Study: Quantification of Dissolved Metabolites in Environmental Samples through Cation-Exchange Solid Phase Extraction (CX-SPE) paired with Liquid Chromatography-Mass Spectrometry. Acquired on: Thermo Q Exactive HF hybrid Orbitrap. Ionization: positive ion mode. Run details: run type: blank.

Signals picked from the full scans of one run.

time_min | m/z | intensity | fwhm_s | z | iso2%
2.22 | 239.139 | 2.0e5 | 12 | - | -
2.24 | 132.102 | 1.4e5 | 7 | - | -
2.25 | 314.181 | 2.0e6 | 4 | 1 | -
2.25 | 297.154 | 6.3e5 | 4 | - | -
2.25 | 152.071 | 4.2e5 | 5 | - | -
2.25 | 110.060 | 2.9e5 | 6 | - | -
2.25 | 129.102 | 1.5e5 | 4 | - | -
2.25 | 342.212 | 1.3e5 | 4 | - | -
2.27 | 151.097 | 4.2e6 | 4 | 1 | -
2.27 | 124.087 | 3.1e6 | 6 | 1 | 2
2.27 | 253.128 | 1.5e6 | 4 | 1 | -
2.27 | 168.123 | 1.4e6 | 4 | - | -
2.27 | 270.155 | 1.1e6 | 4 | 1 | -
2.27 | 196.154 | 7.4e5 | 4 | - | -
2.27 | 166.086 | 5.1e5 | 4 | - | -
2.27 | 89.060 | 4.4e5 | 4 | - | -
2.27 | 298.186 | 3.2e5 | 4 | - | -
2.27 | 228.123 | 3.2e5 | 5 | - | -
2.27 | 199.108 | 2.6e5 | 5 | - | -
2.27 | 170.118 | 2.4e5 | 4 | - | -
2.27 | 130.086 | 2.2e5 | 5 | - | -
2.27 | 133.086 | 1.7e5 | 4 | - | -
2.27 | 190.108 | 1.5e5 | 4 | - | -
2.27 | 188.128 | 1.5e5 | 3 | - | -
2.27 | 187.108 | 1.5e5 | 7 | - | -
2.27 | 138.055 | 1.4e5 | 4 | - | -
2.27 | 193.102 | 1.3e5 | 3 | - | -
2.27 | 380.174 | 1.1e5 | 8 | 1 | -
2.28 | 125.082 | 1.0e6 | 6 | 1 | 8
2.28 | 163.098 | 1.1e5 | 7 | - | -
2.30 | 110.072 | 3.0e5 | 111 | - | -
2.30 | 422.184 | 1.1e5 | 11 | - | -
2.32 | 171.113 | 2.3e6 | 178 | 1 | -
2.32 | 95.061 | 2.1e6 | 212 | - | -
2.32 | 225.207 | 1.8e5 | 54 | - | -
2.32 | 446.168 | 1.1e5 | 28 | - | -
2.33 | 412.390 | 1.1e5 | 4 | - | -
2.39 | 96.064 | 1.2e5 | 151 | - | -
2.39 | 420.121 | 1.2e5 | 53 | - | -
2.43 | 60.045 | 2.4e5 | 70 | - | -
